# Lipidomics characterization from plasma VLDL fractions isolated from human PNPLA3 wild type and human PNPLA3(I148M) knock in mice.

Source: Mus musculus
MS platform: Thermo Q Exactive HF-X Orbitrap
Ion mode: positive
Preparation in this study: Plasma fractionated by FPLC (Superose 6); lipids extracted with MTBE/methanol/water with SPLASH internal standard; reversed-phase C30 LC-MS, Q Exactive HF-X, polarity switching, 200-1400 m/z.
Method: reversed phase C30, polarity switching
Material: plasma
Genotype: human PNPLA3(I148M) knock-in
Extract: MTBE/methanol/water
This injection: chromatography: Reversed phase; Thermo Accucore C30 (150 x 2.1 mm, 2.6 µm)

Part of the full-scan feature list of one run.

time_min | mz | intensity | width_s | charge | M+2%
22.47 | 383.3672 | 2.5e5 | 6 | - | -
22.47 | 453.3253 | 2.0e5 | 28 | - | -
22.47 | 409.1983 | 1.9e5 | 21 | - | -
22.47 | 745.7554 | 1.7e5 | 51 | - | -
22.47 | 352.2458 | 1.2e5 | 10 | - | -
22.49 | 215.0792 | 4.4e5 | 24 | - | -
22.49 | 965.0369 | 2.0e5 | 25 | - | -
22.49 | 212.1758 | 1.9e5 | 25 | - | -
22.49 | 323.1452 | 1.7e5 | 19 | - | -
22.49 | 240.1529 | 1.3e5 | 8 | - | -
22.49 | 798.7205 | 1.3e5 | 7 | - | -
22.49 | 263.1868 | 1.3e5 | 7 | - | -
22.49 | 249.0960 | 1.2e5 | 6 | - | -
22.49 | 561.5728 | 1.2e5 | 6 | - | -
22.50 | 437.1935 | 2.3e5 | 22 | - | -
22.50 | 522.5089 | 1.6e5 | 13 | - | -
22.52 | 911.8067 | 4.8e5 | 6 | 1 | -
22.52 | 977.8863 | 4.0e5 | 6 | 1 | -
22.52 | 381.1496 | 2.7e5 | 93 | - | -
22.52 | 340.3323 | 1.9e5 | 23 | - | -
22.52 | 210.0850 | 1.8e5 | 28 | - | -
22.52 | 337.2343 | 1.7e5 | 22 | - | -
22.52 | 228.1456 | 1.3e5 | 15 | - | -
22.52 | 243.0195 | 1.1e5 | 8 | - | -
22.53 | 443.1831 | 3.7e5 | 21 | - | -
22.53 | 956.8657 | 3.7e5 | 5 | 1 | -
22.53 | 261.1962 | 2.0e5 | 89 | - | -
22.53 | 231.1201 | 1.7e5 | 20 | - | -
22.53 | 686.4399 | 1.7e5 | 16 | - | -
22.53 | 329.1936 | 1.6e5 | 19 | - | -
22.53 | 994.0719 | 1.4e5 | 6 | - | -
22.53 | 425.2872 | 1.4e5 | 20 | - | -
22.53 | 311.1449 | 1.4e5 | 21 | - | -
22.53 | 453.3986 | 1.4e5 | 5 | - | -
22.53 | 331.2096 | 1.4e5 | 5 | - | -
22.53 | 325.2600 | 1.3e5 | 7 | - | -
22.55 | 517.2567 | 4.2e5 | 22 | 1 | -
22.55 | 740.7029 | 1.6e5 | 21 | - | -
22.55 | 207.1493 | 1.5e5 | 18 | - | -
22.55 | 815.7172 | 1.5e5 | 11 | - | -
22.55 | 773.7866 | 1.4e5 | 7 | - | -
22.55 | 232.1656 | 1.3e5 | 7 | - | -
22.56 | 406.2932 | 2.0e5 | 21 | - | -
22.56 | 322.2720 | 1.8e5 | 20 | - | -
22.56 | 457.2773 | 1.8e5 | 10 | - | -
22.56 | 221.1757 | 1.4e5 | 13 | - | -
22.58 | 275.1234 | 4.9e5 | 22 | - | -
22.58 | 761.6712 | 2.4e5 | 19 | - | -
22.58 | 1022.1028 | 1.9e5 | 7 | - | -
22.58 | 365.1924 | 1.8e5 | 24 | - | -
22.58 | 385.2927 | 1.7e5 | 18 | - | -
22.58 | 301.1263 | 1.7e5 | 30 | - | -
22.58 | 257.1361 | 1.5e5 | 7 | - | -
22.58 | 850.8232 | 1.5e5 | 5 | - | -
22.58 | 392.2880 | 1.1e5 | 11 | - | -
22.59 | 1126.1207 | 2.0e5 | 15 | - | -
22.59 | 320.2559 | 1.8e5 | 57 | - | -
22.59 | 751.6331 | 1.7e5 | 21 | - | -
22.59 | 969.8891 | 1.5e5 | 24 | - | -
22.59 | 335.2188 | 1.5e5 | 10 | - | -
22.61 | 885.7891 | 3.2e5 | 5 | - | -
22.61 | 770.6903 | 2.7e5 | 22 | - | -
22.61 | 951.8727 | 2.5e5 | 5 | - | -
22.61 | 265.1271 | 2.1e5 | 22 | - | -
22.61 | 993.0686 | 1.9e5 | 33 | - | -
22.61 | 257.1145 | 1.6e5 | 7 | - | -
22.61 | 357.1518 | 1.6e5 | 14 | - | -
22.61 | 227.1867 | 1.5e5 | 14 | - | -
22.61 | 272.1857 | 1.4e5 | 20 | - | -
22.61 | 343.2459 | 1.4e5 | 15 | - | -
22.62 | 709.6138 | 4.3e5 | 22 | - | -
22.62 | 406.3292 | 4.3e5 | 86 | - | -
22.62 | 283.2245 | 3.0e5 | 63 | - | -
22.62 | 524.3676 | 1.8e5 | 11 | - | -
22.62 | 1154.1543 | 1.6e5 | 13 | - | -
22.62 | 245.1363 | 1.4e5 | 4 | - | -
22.64 | 311.2556 | 2.1e5 | 5 | - | -
22.64 | 356.2854 | 2.0e5 | 11 | - | -
22.64 | 744.6756 | 1.8e5 | 14 | - | -
22.64 | 249.1564 | 1.6e5 | 15 | - | -
22.64 | 757.6934 | 1.3e5 | 9 | - | -
22.64 | 293.1720 | 1.2e5 | 5 | - | -
22.65 | 946.8800 | 4.4e5 | 10 | 1 | -
22.65 | 814.7150 | 2.2e5 | 22 | - | -
22.65 | 876.8399 | 1.8e5 | 5 | - | -
22.65 | 251.1255 | 1.6e5 | 42 | - | -
22.65 | 248.1120 | 1.5e5 | 13 | - | -
22.65 | 360.3238 | 1.5e5 | 14 | - | -
22.67 | 335.9783 | 1.7e5 | 20 | - | -
22.67 | 301.1622 | 1.6e5 | 13 | - | -
22.68 | 328.2540 | 4.5e5 | 62 | - | -
22.68 | 705.5910 | 2.1e5 | 17 | - | -
22.68 | 221.1012 | 2.1e5 | 20 | - | -
22.70 | 227.1002 | 3.6e5 | 64 | - | -
22.70 | 213.1097 | 3.6e5 | 84 | - | -
22.70 | 408.3324 | 2.0e5 | 103 | - | -
22.70 | 743.6782 | 1.8e5 | 13 | - | -
22.70 | 547.2892 | 1.7e5 | 12 | - | -
22.70 | 240.1454 | 1.6e5 | 16 | - | -
22.70 | 994.0711 | 1.5e5 | 4 | - | -
22.71 | 333.1881 | 4.1e5 | 277 | - | -
22.71 | 233.0788 | 3.0e5 | 87 | - | -
22.71 | 894.8492 | 2.1e5 | 4 | - | -
22.71 | 475.3937 | 2.0e5 | 75 | - | -
22.71 | 701.7294 | 1.6e5 | 49 | - | -
22.71 | 297.1671 | 1.6e5 | 15 | - | -
22.73 | 914.8551 | 3.8e5 | 6 | 1 | -
22.73 | 425.3664 | 2.6e5 | 218 | - | -
22.73 | 972.8963 | 2.6e5 | 14 | - | -
22.73 | 321.2644 | 2.0e5 | 44 | - | -
22.73 | 1021.0996 | 1.9e5 | 38 | - | -
22.73 | 1043.0301 | 1.8e5 | 21 | - | -
22.74 | 270.2428 | 4.9e5 | 37 | - | -
22.74 | 986.9094 | 3.6e5 | 5 | 1 | -
22.74 | 591.5690 | 2.7e5 | 9 | - | -
22.74 | 243.1705 | 1.8e5 | 9 | - | -
22.74 | 714.6587 | 1.7e5 | 10 | - | -
22.74 | 446.3424 | 1.5e5 | 13 | - | -
22.76 | 231.1593 | 5.0e5 | 14 | - | -
22.76 | 419.3155 | 4.6e5 | 8 | - | -
22.76 | 336.3108 | 4.6e5 | 111 | - | -
22.76 | 278.2689 | 4.2e5 | 11 | - | -
22.76 | 336.3259 | 3.8e5 | 239 | - | -
22.76 | 332.1491 | 2.8e5 | 10 | - | -
22.76 | 313.9963 | 2.4e5 | 147 | - | -
22.76 | 638.6277 | 2.3e5 | 68 | - | -
22.76 | 283.1873 | 1.9e5 | 31 | - | -
22.76 | 255.1451 | 1.7e5 | 26 | - | -
22.77 | 227.2118 | 4.9e5 | 11 | - | -
22.77 | 354.3368 | 4.2e5 | 12 | - | -
22.77 | 272.9697 | 3.4e5 | 12 | - | -
22.77 | 219.0863 | 3.3e5 | 11 | - | -
22.77 | 329.2449 | 2.8e5 | 9 | - | -
22.77 | 285.2578 | 2.7e5 | 4 | - | -
22.77 | 481.4441 | 2.7e5 | 6 | - | -
22.77 | 667.6628 | 2.7e5 | 10 | - | -
22.77 | 222.1714 | 2.5e5 | 8 | - | -
22.77 | 537.5061 | 2.5e5 | 21 | - | -
22.77 | 360.1804 | 2.4e5 | 9 | - | -
22.77 | 619.5983 | 2.4e5 | 10 | - | -
22.77 | 214.1802 | 2.3e5 | 58 | - | -
22.77 | 450.3370 | 2.3e5 | 7 | - | -
22.77 | 384.3474 | 2.3e5 | 96 | - | -
22.77 | 207.2109 | 2.2e5 | 4 | - | -
22.77 | 973.8997 | 1.9e5 | 7 | - | -
22.77 | 717.7256 | 1.8e5 | 5 | - | -
22.77 | 208.1696 | 1.7e5 | 12 | - | -
22.77 | 222.1348 | 1.6e5 | 12 | - | -
22.77 | 250.1298 | 1.4e5 | 15 | - | -
22.79 | 233.2264 | 5.3e5 | 7 | - | -
22.79 | 217.1952 | 4.8e5 | 5 | - | -
22.79 | 201.1641 | 4.4e5 | 5 | - | -
22.79 | 203.1390 | 4.3e5 | 16 | - | -
22.79 | 261.2577 | 3.5e5 | 5 | - | -
22.79 | 294.1552 | 3.0e5 | 39 | - | -
22.79 | 235.1303 | 2.7e5 | 23 | - | -
22.79 | 262.0504 | 2.7e5 | 210 | - | -
22.79 | 205.1951 | 2.5e5 | 4 | - | -
22.79 | 637.6251 | 2.5e5 | 20 | - | -
22.79 | 509.4748 | 2.4e5 | 13 | - | -
22.79 | 995.9862 | 2.4e5 | 4 | - | -
22.79 | 307.2491 | 2.4e5 | 68 | - | -
22.79 | 267.2068 | 2.2e5 | 6 | - | -
22.79 | 364.3054 | 2.1e5 | 24 | - | -
22.79 | 211.1691 | 1.8e5 | 10 | - | -
22.79 | 318.3003 | 1.4e5 | 6 | - | -
22.79 | 266.2229 | 1.4e5 | 9 | - | -
22.80 | 498.4003 | 5.3e5 | 310 | - | -
22.80 | 271.2268 | 5.1e5 | 14 | - | -
22.80 | 261.2423 | 4.6e5 | 9 | - | -
22.80 | 493.4735 | 3.9e5 | 193 | - | -
22.80 | 290.2338 | 3.8e5 | 74 | - | -
22.80 | 658.6521 | 3.7e5 | 5 | - | -
22.80 | 713.6563 | 3.4e5 | 24 | - | -
22.80 | 719.6502 | 3.4e5 | 11 | - | -
22.80 | 319.2842 | 3.2e5 | 11 | - | -
22.80 | 371.3156 | 3.1e5 | 6 | - | -
22.80 | 224.8355 | 2.9e5 | 13 | - | -
22.80 | 245.2264 | 2.9e5 | 4 | - | -
22.80 | 313.2881 | 2.9e5 | 5 | - | -
22.80 | 1019.9542 | 2.6e5 | 4 | - | -
22.80 | 288.2533 | 2.4e5 | 94 | - | -
22.80 | 337.1607 | 2.2e5 | 10 | - | -
22.80 | 217.1199 | 2.1e5 | 36 | - | -
22.80 | 731.7051 | 2.1e5 | 5 | - | -
22.80 | 291.2540 | 1.9e5 | 17 | - | -
22.80 | 477.4785 | 1.7e5 | 35 | - | -
22.82 | 231.0936 | 4.3e5 | 18 | - | -
22.82 | 723.5119 | 4.1e5 | 8 | - | -
22.82 | 277.1283 | 4.1e5 | 28 | - | -
22.82 | 209.1537 | 3.5e5 | 27 | - | -
22.82 | 211.1806 | 2.8e5 | 209 | - | -
22.82 | 420.3322 | 2.7e5 | 15 | - | -
22.82 | 679.6354 | 2.6e5 | 44 | - | -
22.82 | 730.6564 | 2.4e5 | 12 | - | -
22.82 | 279.1584 | 2.4e5 | 13 | - | -
22.82 | 673.6975 | 2.2e5 | 77 | - | -
22.82 | 277.2021 | 2.2e5 | 48 | - | -
22.82 | 328.2847 | 2.1e5 | 6 | - | -
22.82 | 225.2074 | 1.8e5 | 10 | - | -
22.82 | 209.1649 | 1.6e5 | 54 | - | -
22.82 | 535.5030 | 1.6e5 | 7 | - | -
22.82 | 561.5723 | 1.5e5 | 17 | - | -
22.82 | 549.4814 | 1.5e5 | 9 | - | -
22.82 | 309.1536 | 1.4e5 | 13 | - | -
22.82 | 205.0748 | 1.4e5 | 6 | - | -
22.83 | 700.6070 | 4.4e5 | 17 | - | -
22.83 | 265.0907 | 4.0e5 | 241 | - | -
22.83 | 224.1758 | 3.9e5 | 185 | - | -
22.83 | 521.5055 | 3.5e5 | 221 | 1 | -
22.83 | 563.5344 | 2.2e5 | 28 | - | -
22.83 | 310.3104 | 2.1e5 | 13 | - | -
22.83 | 371.1022 | 2.0e5 | 12 | - | -
22.83 | 549.5384 | 2.0e5 | 43 | - | -
22.83 | 339.1776 | 1.5e5 | 4 | - | -
22.84 | 894.8497 | 5.3e5 | 5 | 1 | -
22.84 | 684.6124 | 4.4e5 | 16 | - | -
22.84 | 510.4049 | 3.6e5 | 13 | - | -
22.84 | 565.5568 | 3.3e5 | 10 | - | -
22.84 | 748.5243 | 2.6e5 | 137 | - | -
22.84 | 577.5700 | 2.2e5 | 10 | - | -
22.84 | 469.3934 | 2.1e5 | 58 | - | -
22.84 | 361.0335 | 1.8e5 | 8 | - | -
22.84 | 271.1765 | 1.7e5 | 47 | - | -
22.84 | 269.2109 | 1.4e5 | 7 | - | -
22.86 | 1012.9272 | 2.4e5 | 4 | - | -
22.86 | 859.7616 | 1.9e5 | 38 | - | -
22.86 | 212.1758 | 1.7e5 | 36 | - | -
22.88 | 895.8095 | 2.8e5 | 6 | - | -
22.88 | 947.8825 | 2.2e5 | 4 | - | -
22.88 | 1071.9393 | 1.6e5 | 15 | - | -
22.89 | 311.1827 | 1.4e5 | 11 | - | -
22.90 | 992.9028 | 3.9e5 | 9 | 1 | -
22.90 | 327.3006 | 1.3e5 | 7 | - | -
22.90 | 441.2976 | 1.2e5 | 7 | - | -
22.92 | 1098.0898 | 3.2e5 | 168 | - | -
22.92 | 444.3237 | 2.5e5 | 144 | - | -
22.92 | 994.0722 | 2.1e5 | 34 | - | -
22.92 | 204.1595 | 1.9e5 | 5 | - | -
22.92 | 837.5912 | 1.4e5 | 5 | - | -
22.92 | 267.1435 | 1.1e5 | 5 | - | -
22.94 | 406.3292 | 4.6e5 | 145 | - | -
22.94 | 785.6884 | 2.9e5 | 146 | - | -
22.94 | 874.7863 | 1.9e5 | 30 | - | -
22.94 | 524.3678 | 1.4e5 | 7 | - | -
22.94 | 357.1519 | 1.2e5 | 8 | - | -
22.95 | 372.2805 | 1.8e5 | 7 | - | -
22.95 | 769.6936 | 1.6e5 | 9 | - | -
22.95 | 577.5697 | 1.4e5 | 8 | - | -
22.96 | 986.9051 | 4.2e5 | 11 | - | -
22.96 | 258.1561 | 1.5e5 | 11 | - | -
22.96 | 327.1778 | 1.4e5 | 11 | - | -
22.98 | 220.1058 | 2.1e5 | 145 | - | -
22.98 | 1154.1535 | 1.6e5 | 11 | - | -
22.99 | 383.3671 | 2.8e5 | 7 | - | -
22.99 | 1049.1308 | 2.3e5 | 46 | - | -
22.99 | 542.4269 | 2.1e5 | 26 | - | -
22.99 | 757.6931 | 1.4e5 | 20 | - | -
22.99 | 272.1859 | 1.3e5 | 4 | - | -
22.99 | 310.1123 | 1.3e5 | 5 | - | -
23.01 | 413.2662 | 5.1e5 | 145 | 1 | -
23.01 | 359.1675 | 4.4e5 | 153 | - | -
23.01 | 685.4364 | 3.9e5 | 146 | - | -
23.01 | 878.8550 | 3.5e5 | 11 | - | -
23.01 | 415.2114 | 3.3e5 | 239 | - | -
23.01 | 1070.0584 | 3.3e5 | 167 | - | -
23.01 | 642.6197 | 2.4e5 | 4 | - | -
23.01 | 496.3850 | 1.8e5 | 4 | - | -
23.01 | 937.0050 | 1.6e5 | 17 | - | -
23.01 | 371.3587 | 1.6e5 | 4 | - | -
23.01 | 730.6603 | 1.3e5 | 4 | - | -
23.03 | 374.3029 | 4.6e5 | 146 | - | -
23.03 | 440.3142 | 1.6e5 | 18 | - | -
23.03 | 518.2603 | 1.4e5 | 10 | - | -
23.04 | 966.8854 | 4.9e5 | 6 | - | -
23.04 | 390.2980 | 2.5e5 | 137 | - | -
23.04 | 547.2891 | 1.9e5 | 44 | - | -
23.04 | 205.0749 | 1.6e5 | 11 | - | -
23.04 | 222.1348 | 1.6e5 | 11 | - | -
23.04 | 232.1656 | 1.5e5 | 11 | - | -
23.04 | 714.6588 | 1.4e5 | 7 | - | -
23.04 | 421.3648 | 1.4e5 | 4 | - | -
23.04 | 241.1164 | 1.4e5 | 7 | - | -
23.05 | 509.4751 | 1.7e5 | 6 | - | -
23.07 | 993.0682 | 2.3e5 | 149 | - | -
23.07 | 725.6882 | 2.1e5 | 88 | - | -
23.07 | 335.2189 | 1.7e5 | 22 | - | -
23.07 | 420.3319 | 1.4e5 | 7 | - | -
23.07 | 322.2718 | 1.3e5 | 6 | - | -
23.08 | 970.9159 | 2.8e5 | 6 | 1 | -
23.08 | 852.8391 | 2.0e5 | 4 | - | -
23.08 | 1050.1350 | 1.7e5 | 15 | - | -
23.08 | 969.8928 | 1.5e5 | 25 | - | -
23.08 | 325.2599 | 1.5e5 | 8 | - | -
23.08 | 252.1087 | 1.5e5 | 11 | - | -
23.08 | 279.1577 | 1.5e5 | 31 | - | -
23.08 | 224.8390 | 1.5e5 | 6 | - | -
23.10 | 960.8964 | 4.3e5 | 8 | - | -
23.10 | 266.1476 | 2.4e5 | 84 | - | -
23.10 | 204.1241 | 2.1e5 | 19 | - | -
23.10 | 923.8409 | 2.0e5 | 5 | - | -
23.10 | 267.1436 | 1.5e5 | 17 | - | -
23.10 | 263.1116 | 1.5e5 | 11 | - | -
23.10 | 293.2087 | 1.4e5 | 23 | - | -
23.10 | 365.1924 | 1.4e5 | 17 | - | -
23.10 | 299.2195 | 1.2e5 | 6 | - | -
23.11 | 904.8711 | 2.1e5 | 4 | - | -
23.11 | 329.1570 | 1.8e5 | 20 | - | -
23.11 | 229.1914 | 1.4e5 | 7 | - | -
23.13 | 248.1120 | 2.2e5 | 73 | - | -
23.13 | 321.2644 | 2.0e5 | 14 | - | -
23.13 | 357.1520 | 1.8e5 | 7 | - | -
23.13 | 277.2021 | 1.8e5 | 7 | - | -
23.13 | 571.4617 | 1.7e5 | 55 | - | -
23.13 | 249.1330 | 1.5e5 | 10 | - | -
23.13 | 266.2228 | 1.4e5 | 10 | - | -
23.13 | 238.1915 | 1.3e5 | 8 | - | -
23.14 | 409.1983 | 2.6e5 | 143 | - | -
23.14 | 619.6004 | 2.1e5 | 14 | - | -
23.14 | 974.9128 | 1.7e5 | 11 | - | -
23.14 | 466.3766 | 1.6e5 | 24 | - | -
23.14 | 257.1361 | 1.4e5 | 21 | - | -
23.16 | 278.1602 | 1.9e5 | 52 | - | -
23.16 | 496.3850 | 1.6e5 | 24 | - | -
23.16 | 245.1609 | 1.4e5 | 10 | - | -
23.16 | 706.5943 | 1.3e5 | 11 | - | -
23.17 | 281.1721 | 1.5e5 | 12 | - | -
23.17 | 222.1714 | 1.3e5 | 21 | - | -
23.17 | 254.1612 | 1.3e5 | 8 | - | -
23.19 | 213.1097 | 4.1e5 | 159 | - | -
23.19 | 948.8973 | 2.7e5 | 15 | 1 | -
23.19 | 216.1457 | 1.4e5 | 17 | - | -
23.19 | 249.0960 | 1.2e5 | 4 | - | -
23.20 | 894.8775 | 4.7e5 | 10 | - | -
23.20 | 686.4399 | 1.9e5 | 46 | - | -
23.20 | 341.2299 | 1.6e5 | 16 | - | -
23.20 | 420.3321 | 1.4e5 | 8 | - | -
23.20 | 224.1588 | 1.4e5 | 9 | - | -
23.20 | 1071.9403 | 1.3e5 | 23 | - | -
23.21 | 409.3718 | 1.5e5 | 16 | - | -
23.21 | 212.1394 | 1.5e5 | 6 | - | -
23.23 | 897.8253 | 3.0e5 | 8 | 1 | -
23.23 | 373.1833 | 1.9e5 | 52 | - | -
23.23 | 378.3211 | 1.6e5 | 11 | - | -
23.23 | 309.1535 | 1.6e5 | 24 | - | -
23.23 | 310.1123 | 1.4e5 | 10 | - | -
23.24 | 964.9124 | 3.1e5 | 34 | - | -
23.24 | 766.7175 | 2.6e5 | 143 | - | -
23.24 | 743.6780 | 2.1e5 | 56 | - | -
23.24 | 735.6383 | 1.9e5 | 32 | - | -
23.24 | 549.5386 | 1.8e5 | 23 | - | -
23.24 | 277.2021 | 1.4e5 | 14 | - | -
23.27 | 222.1349 | 1.5e5 | 20 | - | -
23.29 | 988.9275 | 2.6e5 | 15 | 1 | -
23.29 | 1021.0997 | 2.3e5 | 146 | - | -
23.29 | 337.1603 | 1.6e5 | 14 | - | -
23.29 | 224.1501 | 1.6e5 | 26 | - | -
23.29 | 339.2139 | 1.3e5 | 7 | - | -
23.30 | 267.1568 | 2.0e5 | 147 | - | -
23.30 | 301.1263 | 1.9e5 | 149 | - | -
23.30 | 209.1649 | 1.5e5 | 4 | - | -
23.32 | 355.2456 | 1.3e5 | 7 | - | -
23.32 | 329.2448 | 1.1e5 | 5 | - | -
23.33 | 1022.1025 | 1.7e5 | 25 | - | -
23.33 | 339.1776 | 1.7e5 | 28 | - | -
23.33 | 297.1672 | 1.7e5 | 35 | - | -
23.33 | 212.1587 | 1.4e5 | 9 | - | -
23.35 | 224.8374 | 1.7e5 | 28 | - | -
23.35 | 275.1468 | 1.6e5 | 14 | - | -
23.35 | 730.6565 | 1.4e5 | 14 | - | -
23.35 | 739.7048 | 1.3e5 | 8 | - | -
23.36 | 210.0851 | 1.9e5 | 52 | - | -
23.36 | 341.1936 | 1.6e5 | 14 | - | -
23.36 | 295.1514 | 1.3e5 | 14 | - | -
23.38 | 871.8102 | 2.5e5 | 4 | - | -
23.38 | 668.6182 | 1.5e5 | 22 | - | -
23.38 | 257.1146 | 1.2e5 | 5 | - | -
23.39 | 757.6934 | 1.6e5 | 22 | - | -
23.40 | 1154.1525 | 2.2e5 | 26 | - | -
23.40 | 217.1198 | 1.7e5 | 17 | - | -
23.40 | 229.1913 | 1.4e5 | 5 | - | -
23.40 | 245.1361 | 1.3e5 | 17 | - | -
23.42 | 216.1596 | 1.3e5 | 6 | - | -
23.43 | 963.9086 | 4.8e5 | 42 | - | -
23.43 | 542.4271 | 1.8e5 | 4 | - | -
23.43 | 291.2540 | 1.8e5 | 32 | - | -
23.43 | 798.7204 | 1.7e5 | 6 | - | -
23.43 | 429.3191 | 1.5e5 | 18 | - | -
23.43 | 407.3348 | 1.4e5 | 14 | - | -
23.45 | 263.1116 | 1.2e5 | 4 | - | -
23.46 | 962.9118 | 2.9e5 | 12 | - | -
23.46 | 906.8855 | 2.0e5 | 8 | 1 | -
23.46 | 549.5384 | 1.8e5 | 10 | - | -
23.46 | 264.1812 | 1.7e5 | 7 | - | -
23.46 | 365.1555 | 1.6e5 | 6 | - | -
23.46 | 499.4037 | 1.4e5 | 11 | - | -
23.48 | 791.6903 | 1.6e5 | 5 | - | -
23.48 | 270.1559 | 1.4e5 | 25 | - | -
23.49 | 267.1435 | 1.7e5 | 13 | - | -
23.49 | 1022.1030 | 1.7e5 | 17 | - | -
